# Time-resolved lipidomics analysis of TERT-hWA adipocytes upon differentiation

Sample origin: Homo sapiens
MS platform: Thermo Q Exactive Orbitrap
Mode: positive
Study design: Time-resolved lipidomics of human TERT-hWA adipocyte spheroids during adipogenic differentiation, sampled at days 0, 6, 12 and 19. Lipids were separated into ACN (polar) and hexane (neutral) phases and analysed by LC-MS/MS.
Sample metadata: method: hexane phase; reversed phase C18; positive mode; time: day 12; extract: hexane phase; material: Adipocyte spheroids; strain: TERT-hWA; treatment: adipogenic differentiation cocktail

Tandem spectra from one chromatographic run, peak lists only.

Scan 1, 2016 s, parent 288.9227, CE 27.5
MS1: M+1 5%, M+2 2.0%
mz,intensity
90.9773,100
220.9350,21

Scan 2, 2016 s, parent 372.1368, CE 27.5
mz,intensity
90.9773,62
97.0056,74
97.0085,100
98.9847,80
106.1079,49
158.8964,48
174.9922,46
272.7508,45
327.0786,94

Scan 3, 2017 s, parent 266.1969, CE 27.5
mz,intensity
59.0499,100
87.0446,66
97.0058,80
97.0090,73
101.0602,100
115.0758,69
159.1169,70
161.0597,83
203.1074,69
220.1336,55

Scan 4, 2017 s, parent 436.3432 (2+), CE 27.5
mz,intensity
66.4134,21
66.4154,24
66.4169,10
97.0061,9
164.9208,18
232.9084,27
300.8961,12
318.8465,13
356.8008,12
368.8229,100

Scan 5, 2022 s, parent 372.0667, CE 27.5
mz,intensity
57.0722,11
66.0017,100
66.0037,48
97.0066,53
98.9848,15
164.9202,13
174.9925,33

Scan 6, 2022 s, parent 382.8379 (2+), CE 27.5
mz,intensity
58.4880,5
66.5554,33
90.8675,5
97.0080,13
163.2101,5
164.9208,100
284.8705,25
397.9807,5
532.1764,5
741.2194,5

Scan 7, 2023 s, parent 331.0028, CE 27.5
mz,intensity
80.9486,12
97.0074,35
98.9847,100
151.1245,7
159.0421,25
294.1704,7
302.8683,22

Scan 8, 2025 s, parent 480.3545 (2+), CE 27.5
mz,intensity
90.9773,77
92.3273,41
97.0083,100
116.0258,35
282.9054,68
455.5878,38
526.2460,38
607.2704,39
666.3421,39
931.6205,41

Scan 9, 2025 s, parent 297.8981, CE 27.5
mz,intensity
79.0717,29
97.0061,100
130.1023,31
245.9328,36

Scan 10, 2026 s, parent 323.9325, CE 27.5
mz,intensity
61.0699,40
97.0063,100
101.0602,50
149.0237,92

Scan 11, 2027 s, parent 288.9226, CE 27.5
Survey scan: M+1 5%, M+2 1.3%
mz,intensity
90.9773,100
220.9349,19

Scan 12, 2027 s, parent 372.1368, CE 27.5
mz,intensity
54.0799,43
62.0474,43
97.0066,100
98.9846,85
100.0944,46
133.0864,48
157.8039,46
174.9925,81
274.8820,49
327.0785,56

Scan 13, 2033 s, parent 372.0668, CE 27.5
mz,intensity
66.0019,100
90.9773,10
97.0058,17
97.0090,14
98.9848,30
159.0423,10
174.9928,24
198.1927,8
300.1916,9
327.0798,14

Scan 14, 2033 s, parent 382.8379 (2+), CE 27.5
mz,intensity
61.3493,7
66.5547,39
97.0063,12
104.2618,6
164.9207,100
254.2142,6
284.8701,33
341.8854,6
439.2379,6
535.7982,6

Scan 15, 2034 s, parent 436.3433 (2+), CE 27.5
mz,intensity
66.4203,39
66.4223,14
97.0081,19
164.9209,34
232.9085,22
300.8969,11
318.8457,21
356.8003,14
360.8926,18
368.8230,100

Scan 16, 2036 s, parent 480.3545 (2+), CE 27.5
mz,intensity
67.4644,37
84.4776,36
90.9774,82
97.0082,100
266.6823,47
300.9163,36
434.2303,41
443.7041,37
538.8722,38
563.2633,36

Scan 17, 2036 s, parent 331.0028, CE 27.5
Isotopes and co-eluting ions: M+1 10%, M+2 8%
mz,intensity
52.0048,9
80.9485,31
91.9917,9
97.0065,17
97.0093,12
98.9847,100
159.0420,27
176.9894,21
302.8683,20
321.9097,9

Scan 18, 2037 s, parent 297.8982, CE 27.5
mz,intensity
53.8994,35
60.9382,47
71.1043,43
97.0062,100
97.0092,89
214.9499,46
229.1730,45
292.8899,52

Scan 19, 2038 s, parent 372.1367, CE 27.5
mz,intensity
97.0062,90
97.0089,60
98.9846,100
99.0021,40
101.0606,42
115.9430,49
129.1270,49
134.1655,40
174.9922,69
184.0406,42

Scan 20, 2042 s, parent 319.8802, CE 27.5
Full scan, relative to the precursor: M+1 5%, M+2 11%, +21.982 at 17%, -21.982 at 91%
mz,intensity
60.9017,6
65.8860,100
97.0082,26
124.9920,7
164.9202,9
198.8962,22
216.9072,13
258.9547,18
296.8644,20
314.8742,11

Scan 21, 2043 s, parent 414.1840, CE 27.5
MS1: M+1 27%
mz,intensity
80.9484,91
90.9773,74
97.0056,71
97.0081,100
146.8548,68
218.7956,61
270.2646,65
289.0403,64
327.0790,86
370.9660,62

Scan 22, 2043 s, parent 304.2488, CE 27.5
mz,intensity
62.9287,20
69.9956,20
90.9773,100
97.0073,75
111.1172,84
136.9406,22
142.9380,24
164.9212,33
179.9294,23

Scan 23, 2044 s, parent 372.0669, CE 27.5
mz,intensity
66.0014,78
66.0033,100
77.9220,16
90.9774,21
97.0062,55
98.9849,27
174.9928,39
279.2869,16
318.7508,16
327.0776,22

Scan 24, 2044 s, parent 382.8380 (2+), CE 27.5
mz,intensity
65.8581,36
65.8601,33
90.9774,6
97.0069,23
106.0374,6
142.9389,6
164.9209,100
284.8705,38
617.2855,6
703.4257,6

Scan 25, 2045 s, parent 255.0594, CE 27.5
mz,intensity
57.0708,28
85.0656,28
97.0079,77
97.0651,27
109.1018,28
123.0807,27
140.0321,29
195.1387,48
237.1853,46
255.0597,100

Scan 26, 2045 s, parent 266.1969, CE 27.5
mz,intensity
59.0500,100
87.0448,61
87.9107,31
89.9796,31
97.0066,92
101.0602,55
115.0758,58
159.1170,50
161.0602,83
203.1064,32

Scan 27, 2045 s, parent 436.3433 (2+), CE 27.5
mz,intensity
66.4198,11
66.4213,56
97.0085,17
149.0234,12
164.9208,37
232.9086,37
318.8458,20
356.7994,12
360.8933,11
368.8227,100

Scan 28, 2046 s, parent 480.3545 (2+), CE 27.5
mz,intensity
72.6433,44
90.9773,89
97.0077,100
129.3302,45
232.1043,46
488.9908,45
544.4649,48
580.4553,47
647.8505,44
934.5783,44

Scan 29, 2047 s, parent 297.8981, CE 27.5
mz,intensity
97.0063,100
97.0090,48
101.9796,39
121.1228,44
141.8668,41
197.9997,42
215.0223,43

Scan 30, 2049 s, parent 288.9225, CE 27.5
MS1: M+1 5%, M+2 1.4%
mz,intensity
90.9773,100
220.9349,17

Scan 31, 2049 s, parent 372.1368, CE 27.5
mz,intensity
97.0064,100
98.9847,78
151.9926,37
157.0800,31
174.9925,83
302.7800,43
327.0783,74
367.3904,35

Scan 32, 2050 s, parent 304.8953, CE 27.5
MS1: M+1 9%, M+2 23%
mz,intensity
81.9790,6
86.0288,6
90.9773,100
97.0076,19
106.9512,10
127.0895,7
164.9207,10
175.9979,7

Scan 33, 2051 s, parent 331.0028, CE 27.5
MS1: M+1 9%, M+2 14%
mz,intensity
80.9484,16
97.0061,13
98.9847,100
159.0418,32
174.9932,7
176.9895,14
265.0386,7
294.8296,6
296.9975,6
302.8677,9

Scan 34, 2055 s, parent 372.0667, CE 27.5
mz,intensity
97.0065,100
98.9848,62
133.1411,31
174.9927,79
178.0740,27
183.8463,31
183.9222,28
242.0095,31
327.0793,42
348.2150,31

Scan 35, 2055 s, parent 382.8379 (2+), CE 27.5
mz,intensity
65.8583,59
97.0053,10
97.0085,12
142.9391,6
164.9209,100
178.0241,5
203.4994,6
284.8703,20
568.1827,5
686.1872,5

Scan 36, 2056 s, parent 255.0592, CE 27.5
mz,intensity
51.0319,25
95.0862,54
97.0076,82
98.9848,45
107.0862,26
109.1016,33
137.0961,34
159.0420,30
195.1386,83
255.0590,100

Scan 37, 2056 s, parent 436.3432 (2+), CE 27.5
mz,intensity
66.2443,60
90.9774,14
97.0081,13
164.9211,26
220.9347,14
232.9081,29
300.8359,10
318.8464,23
360.8933,16
368.8229,100

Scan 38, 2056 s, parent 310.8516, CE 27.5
mz,intensity
97.0056,5
97.0084,11
112.8830,4
164.9209,100

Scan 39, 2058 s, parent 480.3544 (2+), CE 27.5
mz,intensity
78.0011,23
90.9773,53
97.0076,100
253.5505,24
282.9055,29
300.7559,24
342.9629,27
483.4138,27
679.9243,24
736.7477,23

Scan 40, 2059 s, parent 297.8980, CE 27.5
mz,intensity
66.0528,22
66.0547,100
92.9996,11
97.0064,36
163.0986,11
198.8173,11
201.7812,11
236.2140,12

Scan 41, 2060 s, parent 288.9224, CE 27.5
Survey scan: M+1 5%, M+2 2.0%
mz,intensity
90.9773,100
220.9349,15

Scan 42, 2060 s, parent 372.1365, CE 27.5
mz,intensity
97.0080,100
98.9849,56
119.0309,31
143.1736,29
174.9926,56
220.1139,29
259.2491,31
268.1239,31
292.8928,32
327.0783,49

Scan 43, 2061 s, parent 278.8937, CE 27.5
mz,intensity
57.0708,21
80.9486,45
101.0602,4
149.0236,100
164.9208,24
167.0342,6
191.0707,18
209.0812,20

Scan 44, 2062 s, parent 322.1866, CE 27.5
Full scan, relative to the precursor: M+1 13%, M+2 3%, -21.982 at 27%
mz,intensity
57.0885,16
66.0585,100
66.0605,81
87.0447,19
97.0068,68
127.1218,18
143.0705,28
157.0500,35
187.0968,26
294.2215,18

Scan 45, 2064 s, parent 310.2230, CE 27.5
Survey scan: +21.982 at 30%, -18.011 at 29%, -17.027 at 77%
mz,intensity
64.9557,6
84.9662,9
97.0062,14
97.0089,10
101.0603,100
138.0679,8
164.9208,41

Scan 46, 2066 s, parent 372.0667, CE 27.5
mz,intensity
97.0070,100
98.9847,67
105.9768,31
134.0734,35
148.1168,28
164.9206,49
174.9924,43
235.9580,36
278.0454,35
327.0784,90

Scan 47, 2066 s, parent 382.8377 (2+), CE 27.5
mz,intensity
66.5542,34
97.0070,16
142.9387,7
164.9209,100
247.8280,6
284.8702,30
364.1617,6
451.9255,6
601.2007,6
657.2067,6

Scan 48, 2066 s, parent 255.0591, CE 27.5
mz,intensity
95.0859,54
97.0058,25
97.0085,50
98.9845,42
109.1015,23
124.1361,23
178.9498,25
195.1385,66
237.1851,32
255.0590,100

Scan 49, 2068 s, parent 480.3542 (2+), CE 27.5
mz,intensity
80.9485,77
90.9772,100
97.0061,87
185.3097,61
261.7995,61
346.9433,73
370.0243,66
587.8058,70
634.6552,59
710.7615,59

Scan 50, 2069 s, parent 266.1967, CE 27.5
mz,intensity
59.0499,77
87.0447,90
97.0068,87
101.0605,89
115.0758,45
159.1169,89
161.0602,100
203.1073,63
234.1314,42
261.2797,38

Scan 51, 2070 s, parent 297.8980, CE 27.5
mz,intensity
53.9092,29
97.0070,100
111.9699,31

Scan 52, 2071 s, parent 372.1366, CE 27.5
mz,intensity
79.0948,30
90.9773,34
97.0055,34
97.0082,56
98.9848,100
105.8949,35
174.9928,57
226.2432,33
252.1014,30
327.0782,87

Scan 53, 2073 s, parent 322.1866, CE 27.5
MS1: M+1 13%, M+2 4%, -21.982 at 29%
mz,intensity
53.9284,8
66.0586,100
95.1036,10
97.0057,20
97.0088,21
111.0441,10
173.0187,9
187.0969,22
201.1138,10
220.2223,9

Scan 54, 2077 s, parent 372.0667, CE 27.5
mz,intensity
97.0066,100
98.9848,54
174.9928,77
186.0465,49
201.1465,48
251.0017,55
283.2044,49
306.3524,45
327.0776,87
339.2406,46

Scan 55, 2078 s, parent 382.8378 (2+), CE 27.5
mz,intensity
53.6068,6
66.2424,16
66.2443,36
88.2578,5
97.0063,13
142.9390,8
164.9208,100
205.1340,6
284.8705,15
465.3689,5

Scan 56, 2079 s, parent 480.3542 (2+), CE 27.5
mz,intensity
90.9773,48
95.6661,38
97.0077,100
282.9054,53
321.7924,42
414.7031,46
612.9176,42
621.8609,48
633.6609,38
887.3408,44

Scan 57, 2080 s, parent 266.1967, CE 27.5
mz,intensity
59.0499,57
87.0446,83
92.9598,44
97.0060,60
97.0087,80
101.0603,60
115.0758,77
117.0915,42
161.0600,100
203.1062,61

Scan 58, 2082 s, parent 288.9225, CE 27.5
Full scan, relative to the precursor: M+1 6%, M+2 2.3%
mz,intensity
90.9773,100
220.9350,17

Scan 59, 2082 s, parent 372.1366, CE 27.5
mz,intensity
56.0868,37
85.9974,36
97.0068,99
98.9848,100
159.0420,45
174.9924,73
256.1013,43
314.1101,42
336.2130,50
365.7465,41

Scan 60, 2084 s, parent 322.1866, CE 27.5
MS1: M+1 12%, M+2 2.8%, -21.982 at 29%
mz,intensity
58.9111,8
66.0586,100
87.9341,9
97.0075,34
109.9771,9
124.8729,8
157.0499,13
160.1126,16
180.8954,9
187.0970,27

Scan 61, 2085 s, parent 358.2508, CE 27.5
mz,intensity
90.9774,27
91.0548,100
97.0056,33
97.0085,37
123.0221,17
140.8737,17
149.0240,29
164.9038,17
164.9209,53
215.0834,39

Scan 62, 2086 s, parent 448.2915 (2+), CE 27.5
mz,intensity
66.4193,72
66.4213,78
97.0055,20
97.0082,33
164.9208,90
294.8784,41
306.8524,100
354.2594,21
619.1072,20
680.4520,24

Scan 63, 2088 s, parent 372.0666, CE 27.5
mz,intensity
90.9774,44
97.0079,89
98.9846,100
99.1121,32
105.9547,41
141.9856,34
174.9921,75
309.7354,38

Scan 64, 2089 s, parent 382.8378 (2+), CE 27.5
mz,intensity
66.4201,32
66.4221,18
89.4965,6
97.0080,13
115.6691,6
164.9208,100
279.7450,6
284.8704,25
303.7446,6
532.6667,6

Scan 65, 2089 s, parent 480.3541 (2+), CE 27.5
mz,intensity
90.9772,100
95.6028,47
97.0060,59
97.0087,70
142.2407,47
248.7092,50
258.9811,59
294.8783,58
806.5348,66
954.8829,49

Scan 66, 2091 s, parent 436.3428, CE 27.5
mz,intensity
66.0190,100
66.0210,18
90.9772,18
97.0061,28
97.0093,16
149.0238,20
164.9207,77
232.9084,44
360.8925,19
368.8233,70

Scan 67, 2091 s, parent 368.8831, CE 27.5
mz,intensity
66.0951,45
90.9772,19
97.0081,19
164.9209,100
232.9085,55
300.8349,34
306.2791,15
318.8454,54
327.0784,96
360.8929,59

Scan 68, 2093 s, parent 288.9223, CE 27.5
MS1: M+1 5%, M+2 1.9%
mz,intensity
90.9772,100
220.9348,15

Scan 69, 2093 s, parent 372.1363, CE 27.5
mz,intensity
97.0072,100
98.9848,49
100.9117,29
141.9908,33
174.9922,65
277.0076,37
327.0791,55

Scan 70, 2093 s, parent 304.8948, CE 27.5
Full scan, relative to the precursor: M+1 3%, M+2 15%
mz,intensity
90.9772,100
97.0061,7
97.0087,8
164.9204,7
236.9074,5

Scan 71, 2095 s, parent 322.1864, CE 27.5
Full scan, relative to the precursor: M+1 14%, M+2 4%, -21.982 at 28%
mz,intensity
97.0057,98
97.0088,76
105.9687,38
157.0499,73
180.8946,46
187.0967,100

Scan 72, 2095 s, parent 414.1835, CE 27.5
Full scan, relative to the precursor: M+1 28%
mz,intensity
50.0216,11
65.9490,100
65.9510,20
97.0071,37
146.0164,9
164.9211,17
220.9346,11
327.0787,21
369.1265,10

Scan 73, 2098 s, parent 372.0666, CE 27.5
mz,intensity
97.0061,79
97.0091,100
98.9847,100
119.0769,45
148.1320,45
185.8119,54
188.9972,46
243.9835,46
251.0007,73
327.0788,98

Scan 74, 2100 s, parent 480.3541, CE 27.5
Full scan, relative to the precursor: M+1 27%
mz,intensity
65.9731,15
65.9747,100
90.9772,18
97.0055,14
97.0088,25
103.9546,8
164.9206,9
178.8685,9
195.1225,8
467.0671,9

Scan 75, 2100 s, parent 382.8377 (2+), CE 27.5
mz,intensity
66.4205,29
66.4225,18
97.0063,11
141.2763,6
142.9389,6
164.9208,100
284.8699,18
361.7418,6
577.5931,6
591.4266,6
